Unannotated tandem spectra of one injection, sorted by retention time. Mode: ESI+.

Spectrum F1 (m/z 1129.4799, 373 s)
565.242 100
566.248 36
566.309 6
567.244 14
568.251 8
903.817 5
959.745 5
1035.487 6
1043.514 5
1129.481 9

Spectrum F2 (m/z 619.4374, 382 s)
120.977 9
133.085 13
158.968 10
159.066 9
167.107 9
189.163 9
551.354 13
617.420 10
617.428 18
619.436 100

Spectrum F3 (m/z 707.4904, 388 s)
204.111 4
291.235 4
593.088 4
623.659 4
631.236 5
638.457 6
641.146 4
648.236 4
659.063 4
707.489 100

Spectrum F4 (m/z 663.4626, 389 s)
291.238 10
317.251 10
328.098 12
345.231 11
465.666 10
483.117 10
503.159 10
557.204 11
657.777 10
663.462 100

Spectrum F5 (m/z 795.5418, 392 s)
134.099 9
166.082 9
251.193 9
384.179 9
413.196 11
454.226 9
522.266 9
645.365 10
729.807 9
795.543 100

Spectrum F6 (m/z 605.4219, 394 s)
265.965 7
270.325 9
280.898 7
292.898 8
394.309 10
401.930 8
403.128 7
534.209 8
603.271 7
605.424 100

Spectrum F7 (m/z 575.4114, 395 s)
132.988 3
177.112 3
207.156 3
226.955 3
301.144 4
306.915 3
419.830 3
498.888 3
511.980 3
575.412 100

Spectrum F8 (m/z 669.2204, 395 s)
97.065 12
547.201 14
554.769 12
565.216 16
567.204 16
592.177 16
651.209 22
665.468 15
667.401 100
669.219 49

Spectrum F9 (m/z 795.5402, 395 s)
158.971 12
226.955 12
511.291 9
534.666 10
670.286 10
711.266 9
716.360 14
791.579 10
792.582 9
795.543 100

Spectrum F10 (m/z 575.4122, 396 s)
127.155 2
259.113 2
271.336 2
355.172 3
431.301 3
481.256 2
495.582 2
554.315 3
573.845 2
575.412 100

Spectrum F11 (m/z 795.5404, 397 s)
226.946 8
415.672 8
439.215 7
543.900 8
684.360 7
706.296 6
720.772 6
727.209 6
788.462 6
795.540 100

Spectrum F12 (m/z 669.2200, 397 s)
547.220 11
565.206 10
589.213 10
591.186 18
609.201 12
651.204 16
665.467 13
666.482 13
667.401 100
669.219 45

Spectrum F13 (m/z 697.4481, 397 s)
138.050 11
372.255 11
424.897 12
456.330 11
504.755 10
522.375 21
567.489 10
637.237 10
682.457 13
697.448 100

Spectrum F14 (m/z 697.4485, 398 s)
292.919 9
299.199 10
413.265 10
424.888 9
522.373 23
602.294 11
626.665 10
636.177 11
683.245 21
697.445 100

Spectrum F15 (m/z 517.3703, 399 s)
107.092 11
177.114 8
239.137 8
473.056 9
484.330 12
485.290 10
489.169 8
497.413 9
515.293 8
517.371 100

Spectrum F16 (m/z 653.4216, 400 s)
133.087 8
226.954 7
227.130 9
335.144 7
405.795 9
499.062 8
633.490 8
650.398 8
651.415 9
653.425 100

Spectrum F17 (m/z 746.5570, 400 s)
198.977 26
460.139 32
642.877 31
687.331 25
728.299 26
729.538 39
742.468 31
743.472 38
744.953 27
746.567 100

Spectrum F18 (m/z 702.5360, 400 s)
129.989 20
133.087 20
216.132 24
419.182 21
460.280 19
663.790 20
668.490 21
685.553 21
699.452 32
702.534 100

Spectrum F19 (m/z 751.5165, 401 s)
177.114 2
203.069 2
235.141 2
299.934 2
303.186 2
538.188 2
620.816 2
638.826 2
747.569 2
751.518 100

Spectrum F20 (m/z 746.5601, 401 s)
177.104 41
216.925 36
251.204 37
519.039 38
521.063 40
572.788 40
674.498 37
678.541 40
737.470 37
746.559 100

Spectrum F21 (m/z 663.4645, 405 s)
177.106 1
177.125 1
211.090 1
226.953 1
308.874 1
569.306 1
659.505 1
660.517 2
661.299 1
663.465 100

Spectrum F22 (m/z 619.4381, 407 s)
119.091 1
286.311 1
415.883 1
589.585 1
590.276 1
597.104 1
600.474 1
609.722 1
616.491 1
619.439 100

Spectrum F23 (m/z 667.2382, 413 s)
487.213 20
533.209 20
566.215 31
567.224 16
577.235 25
606.256 15
663.468 100
664.470 50
665.477 17
667.243 88

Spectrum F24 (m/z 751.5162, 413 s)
147.048 5
265.962 7
279.216 7
285.147 5
368.295 6
467.545 6
588.257 6
625.675 6
735.298 6
751.517 100

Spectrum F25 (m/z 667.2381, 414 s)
487.212 8
506.229 12
531.209 9
548.201 9
566.213 25
567.219 8
663.464 34
664.469 31
665.474 18
667.240 100

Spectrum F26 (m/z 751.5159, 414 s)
151.060 4
260.917 4
337.086 5
405.246 5
462.835 4
501.123 5
669.170 5
694.331 4
733.007 4
751.517 100

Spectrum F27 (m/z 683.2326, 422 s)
226.948 11
449.204 10
503.209 10
504.204 10
547.193 14
582.208 14
603.231 14
665.225 23
666.227 14
683.235 100

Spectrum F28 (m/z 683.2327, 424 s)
493.185 20
521.209 14
565.214 15
582.208 24
583.202 15
591.183 15
593.235 14
665.225 22
666.234 15
683.233 100

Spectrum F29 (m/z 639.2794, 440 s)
468.867 5
501.162 6
503.191 9
531.239 8
547.236 9
575.242 7
603.259 6
621.261 11
637.412 7
639.281 100

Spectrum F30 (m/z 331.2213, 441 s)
151.130 8
181.155 8
189.051 7
233.259 9
302.157 6
308.899 7
329.083 7
329.141 7
329.191 7
331.221 100

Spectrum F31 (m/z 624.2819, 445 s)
465.224 19
475.213 15
492.277 12
501.227 24
502.230 14
547.260 27
606.270 79
607.271 26
608.283 12
624.281 100

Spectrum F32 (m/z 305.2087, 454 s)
93.014 5
173.127 4
238.107 5
245.089 5
259.933 7
269.122 5
286.176 4
288.920 4
303.138 5
305.209 100

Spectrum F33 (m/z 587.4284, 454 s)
212.017 9
305.210 100
306.210 12
308.864 9
309.210 9
321.024 9
475.193 9
479.585 10
583.813 8
584.372 10

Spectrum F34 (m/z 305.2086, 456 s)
118.897 5
149.887 6
173.143 8
215.976 5
246.928 8
263.116 6
285.191 5
285.910 5
303.161 11
305.209 100

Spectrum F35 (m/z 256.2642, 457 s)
133.036 4
133.101 4
171.111 4
177.173 4
196.113 4
215.077 4
236.930 5
239.158 5
254.269 4
256.264 100

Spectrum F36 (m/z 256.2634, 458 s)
73.950 3
91.059 3
105.073 3
114.095 3
133.087 3
144.140 2
192.109 3
214.925 3
215.132 2
256.264 100

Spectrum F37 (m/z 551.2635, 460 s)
421.246 4
436.249 3
461.225 3
463.210 3
495.276 5
523.265 6
533.255 9
534.255 5
549.347 2
551.265 100

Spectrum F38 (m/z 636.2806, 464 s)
362.927 12
491.247 10
501.241 16
518.252 14
535.253 17
536.262 12
618.274 20
619.270 10
634.458 11
636.281 100

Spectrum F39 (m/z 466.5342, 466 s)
102.061 8
133.080 7
274.982 8
328.939 7
330.927 7
416.809 7
463.773 10
464.290 7
464.778 8
466.537 100

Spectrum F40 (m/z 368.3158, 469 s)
131.939 9
132.103 100
133.106 18
219.209 11
237.225 6
322.310 21
323.314 12
350.302 23
351.316 9
368.316 28

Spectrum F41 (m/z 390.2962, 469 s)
167.035 12
180.102 6
266.131 6
283.265 6
316.020 9
329.094 7
350.920 6
351.099 6
371.219 8
390.297 100

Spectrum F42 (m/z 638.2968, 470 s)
501.232 25
503.245 13
530.250 9
531.257 12
546.250 18
547.257 22
620.285 89
621.290 41
622.295 10
638.299 100

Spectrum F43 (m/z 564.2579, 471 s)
158.962 9
226.950 15
432.223 10
447.196 13
476.205 11
490.217 10
503.261 10
521.262 9
550.256 9
564.261 100

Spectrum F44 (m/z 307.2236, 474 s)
113.102 9
167.058 9
179.000 9
193.139 11
244.890 9
256.183 9
273.904 9
274.138 10
305.156 100
307.225 65

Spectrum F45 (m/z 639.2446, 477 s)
435.868 6
480.212 9
508.249 7
535.237 6
552.239 19
553.234 7
579.216 6
580.225 8
582.204 5
639.246 100

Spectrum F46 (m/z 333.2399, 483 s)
141.071 3
198.960 5
246.078 4
264.947 4
281.188 3
282.739 4
289.103 4
302.804 4
330.341 4
333.241 100

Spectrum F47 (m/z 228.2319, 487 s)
128.951 7
145.927 24
146.934 7
169.962 7
182.968 8
186.954 12
189.040 8
212.066 7
215.135 7
228.233 100

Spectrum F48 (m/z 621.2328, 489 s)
473.228 19
474.242 40
475.246 16
476.243 16
489.229 20
499.215 17
500.220 35
534.232 27
619.225 24
621.232 100

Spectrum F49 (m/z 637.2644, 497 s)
226.948 8
362.930 10
430.914 11
491.212 12
492.214 11
493.212 8
536.244 16
537.247 10
563.230 9
637.265 100

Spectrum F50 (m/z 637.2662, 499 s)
477.227 3
478.233 3
491.209 16
492.215 5
502.240 2
519.244 3
536.243 18
537.249 8
563.227 4
637.268 100

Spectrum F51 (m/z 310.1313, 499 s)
215.085 12
224.110 12
242.114 15
244.103 13
250.112 12
251.120 100
252.110 21
264.107 16
273.114 53
296.109 12

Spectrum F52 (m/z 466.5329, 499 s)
121.104 8
173.956 10
243.292 8
293.209 7
304.101 10
448.705 8
463.305 15
463.781 9
464.280 8
466.533 100

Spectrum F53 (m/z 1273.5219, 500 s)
219.044 2
226.982 2
491.204 3
536.241 5
537.244 3
564.233 5
637.268 100
638.270 42
639.271 13
1273.528 2

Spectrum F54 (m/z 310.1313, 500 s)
229.126 14
236.096 14
244.105 8
250.112 12
251.118 100
252.117 14
259.116 13
264.104 12
273.113 51
274.115 9

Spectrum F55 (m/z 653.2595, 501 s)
481.218 9
490.240 9
507.208 9
508.241 9
537.261 9
552.239 40
553.242 52
580.232 15
650.428 9
653.262 100

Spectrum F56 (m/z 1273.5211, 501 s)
165.012 4
273.144 4
625.322 4
637.270 100
638.268 43
639.268 15
772.201 3
877.411 4
1080.196 4
1233.603 3

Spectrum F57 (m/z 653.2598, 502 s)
480.213 4
489.189 4
507.199 7
517.211 4
535.228 4
552.236 20
553.241 10
554.238 3
579.225 8
653.262 100

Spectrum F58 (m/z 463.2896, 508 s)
173.082 96
225.058 75
262.919 73
315.853 96
330.029 96
369.196 76
403.168 80
421.241 88
430.296 100
452.273 76

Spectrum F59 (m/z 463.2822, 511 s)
123.083 37
217.019 51
219.093 38
258.949 42
291.150 37
348.864 44
395.215 38
452.269 52
461.176 43
463.286 100

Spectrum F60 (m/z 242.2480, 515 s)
77.909 6
111.121 7
130.967 6
143.991 7
148.116 7
184.889 7
196.174 6
219.822 7
225.243 7
242.248 100

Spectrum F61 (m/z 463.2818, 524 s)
173.119 94
199.120 100
271.114 78
332.746 76
337.163 89
394.226 83
420.208 87
460.278 85
461.242 70
461.333 87

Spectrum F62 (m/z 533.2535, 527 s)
446.253 6
447.249 6
461.268 9
462.279 5
474.235 16
490.240 6
505.268 9
506.256 6
518.224 6
533.253 100

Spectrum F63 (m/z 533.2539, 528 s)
435.258 3
445.238 2
446.242 2
447.217 5
461.270 6
474.242 7
475.242 3
505.260 6
507.277 6
533.255 100

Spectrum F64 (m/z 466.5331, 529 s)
177.093 7
226.954 10
379.139 7
389.361 7
430.789 6
454.425 7
463.271 12
463.288 6
463.298 7
466.532 100

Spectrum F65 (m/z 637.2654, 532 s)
158.969 13
226.951 17
362.921 16
492.213 13
492.252 12
501.225 17
503.226 15
520.237 13
536.243 15
637.264 100

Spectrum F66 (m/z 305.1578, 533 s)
114.099 11
161.047 10
173.027 7
202.980 8
257.257 9
284.300 11
287.099 8
287.203 8
303.107 32
305.158 100

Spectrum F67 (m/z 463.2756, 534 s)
225.219 60
226.951 52
321.145 59
351.202 56
378.102 64
393.212 57
395.187 56
403.299 52
460.804 70
463.270 100

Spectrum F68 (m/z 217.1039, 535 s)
124.962 5
146.055 5
163.072 7
211.203 7
215.091 16
215.123 20
217.105 100

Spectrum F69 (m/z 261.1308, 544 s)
101.083 6
131.001 6
199.143 6
199.936 5
208.138 5
210.253 6
211.156 11
259.117 10
259.282 7
261.132 100

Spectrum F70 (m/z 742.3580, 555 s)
226.951 8
624.328 7
634.318 21
636.320 10
651.316 16
724.351 100
725.351 51
726.357 14
727.350 10
742.359 40

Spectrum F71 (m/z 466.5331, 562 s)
129.049 6
210.053 6
238.116 6
242.285 9
330.894 6
463.769 8
464.231 7
464.271 7
464.320 6
466.534 100

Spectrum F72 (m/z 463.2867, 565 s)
217.110 89
243.295 87
245.127 84
270.313 75
274.847 73
327.936 75
382.162 100
414.306 73
420.315 73
461.268 75

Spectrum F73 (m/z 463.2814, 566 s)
179.003 25
200.113 25
271.325 26
292.269 25
393.196 27
437.836 23
438.961 31
461.177 28
461.359 24
463.284 100

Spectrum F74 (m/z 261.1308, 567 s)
193.225 10
199.140 8
221.111 7
258.184 6
259.077 6
259.116 17
259.222 6
259.283 7
261.131 100

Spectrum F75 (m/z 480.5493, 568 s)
122.098 9
129.987 6
158.963 7
191.985 7
279.895 7
288.920 6
378.219 6
431.842 6
474.273 6
480.548 100

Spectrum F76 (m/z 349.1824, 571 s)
103.041 7
132.985 8
200.859 7
219.185 8
279.096 7
279.730 8
331.187 7
347.132 8
347.254 12
349.182 100

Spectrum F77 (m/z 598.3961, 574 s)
133.080 8
158.967 10
177.112 8
299.172 8
430.914 11
552.348 9
595.382 33
595.917 11
596.387 32
598.398 100

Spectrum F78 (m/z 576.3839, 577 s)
133.091 10
147.125 9
246.884 11
348.096 9
413.253 9
565.395 13
566.389 9
574.272 20
574.415 11
576.384 100

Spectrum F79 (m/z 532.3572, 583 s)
232.132 4
276.151 5
386.221 5
465.223 15
521.359 6
529.314 5
529.812 7
529.880 7
530.385 6
532.356 100

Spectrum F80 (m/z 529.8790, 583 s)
133.089 53
144.080 57
189.089 60
197.978 53
232.135 53
259.923 61
292.251 56
336.755 59
465.210 86
527.381 100

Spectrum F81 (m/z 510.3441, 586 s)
358.270 11
373.218 18
499.344 12
507.261 12
507.326 30
507.798 25
508.336 15
508.578 100
508.815 11
510.344 100

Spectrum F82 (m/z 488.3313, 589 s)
166.098 9
177.107 10
265.181 8
433.425 8
477.335 8
481.319 8
485.290 11
485.791 9
485.883 10
488.332 100

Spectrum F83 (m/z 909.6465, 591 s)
179.010 10
226.951 50
268.969 9
480.551 14
566.894 10
702.868 13
710.081 9
905.694 12
906.710 12
909.651 100

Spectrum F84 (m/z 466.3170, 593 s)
177.127 25
307.211 22
400.821 22
436.320 22
442.172 27
463.288 36
463.784 56
464.299 25
464.783 31
466.320 100

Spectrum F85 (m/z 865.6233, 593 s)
226.950 13
243.021 9
318.870 8
320.861 14
339.292 9
388.839 11
512.231 9
795.590 10
861.832 9
865.618 100

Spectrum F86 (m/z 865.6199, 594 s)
162.128 6
226.950 12
371.175 5
385.236 5
592.820 7
592.859 6
660.777 5
728.788 6
861.688 9
865.619 100

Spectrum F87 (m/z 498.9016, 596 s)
66.016 12
158.964 25
226.951 100
227.955 15
359.207 10
362.929 14
463.274 12
468.293 11
495.570 25
496.571 11

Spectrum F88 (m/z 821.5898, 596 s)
158.968 16
226.948 20
268.959 9
325.058 9
359.207 12
447.284 9
512.244 9
549.739 8
818.379 8
821.593 100

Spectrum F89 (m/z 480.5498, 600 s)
168.069 3
242.272 3
270.307 3
362.195 3
411.165 3
413.265 3
441.308 4
463.450 2
478.315 3
480.552 100

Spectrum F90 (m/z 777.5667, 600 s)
226.949 10
227.951 6
300.890 7
413.258 6
421.999 6
482.778 6
574.862 7
702.863 6
775.428 6
777.571 100

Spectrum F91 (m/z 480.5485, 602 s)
226.958 5
294.912 5
341.146 4
345.916 4
366.898 5
394.267 6
413.267 22
414.269 6
441.299 4
480.551 100

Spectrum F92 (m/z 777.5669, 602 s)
158.968 17
239.242 11
270.984 12
281.115 10
309.130 10
413.260 13
603.418 10
773.468 17
774.885 18
777.569 100

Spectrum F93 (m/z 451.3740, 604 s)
141.130 6
150.969 6
158.976 7
318.884 7
412.763 6
413.263 24
413.309 8
414.273 6
449.238 9
451.376 100

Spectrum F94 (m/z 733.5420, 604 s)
158.961 15
173.019 8
217.115 10
226.958 12
362.924 12
430.915 18
568.882 10
571.967 12
731.506 16
733.544 100

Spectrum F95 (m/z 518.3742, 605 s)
185.892 47
189.182 64
226.954 100
270.309 53
289.123 50
320.853 42
347.130 46
437.239 61
451.372 56
485.289 62

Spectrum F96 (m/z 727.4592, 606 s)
184.887 10
320.868 13
456.321 11
457.312 9
460.236 10
547.340 9
657.372 10
658.390 14
661.460 10
727.461 100

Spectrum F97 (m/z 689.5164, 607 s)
157.988 9
226.954 11
271.085 11
294.950 9
362.924 10
422.880 10
685.579 11
686.445 14
687.326 16
689.514 100

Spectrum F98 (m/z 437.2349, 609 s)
184.889 8
213.067 9
227.200 9
234.125 10
359.131 10
371.160 10
373.303 9
435.210 11
435.430 11
437.232 100

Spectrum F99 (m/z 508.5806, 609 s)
243.937 10
254.281 10
325.195 11
369.219 9
384.132 9
437.243 9
439.257 9
451.232 10
506.571 10
508.577 100

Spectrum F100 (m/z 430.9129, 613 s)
158.962 14
226.951 100
294.935 7
320.864 6
396.747 8
428.225 11
428.293 8
429.166 8
429.259 12
429.317 16

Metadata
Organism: Cyanobacteria
Acquired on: maXis
Preparation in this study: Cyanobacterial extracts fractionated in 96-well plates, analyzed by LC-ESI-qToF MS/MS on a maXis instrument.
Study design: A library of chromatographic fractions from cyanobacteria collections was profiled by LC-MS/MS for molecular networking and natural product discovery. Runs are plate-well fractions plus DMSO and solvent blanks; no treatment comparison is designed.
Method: LC-ESI-qToF MS/MS, maXis
Title: Cyanobacteria
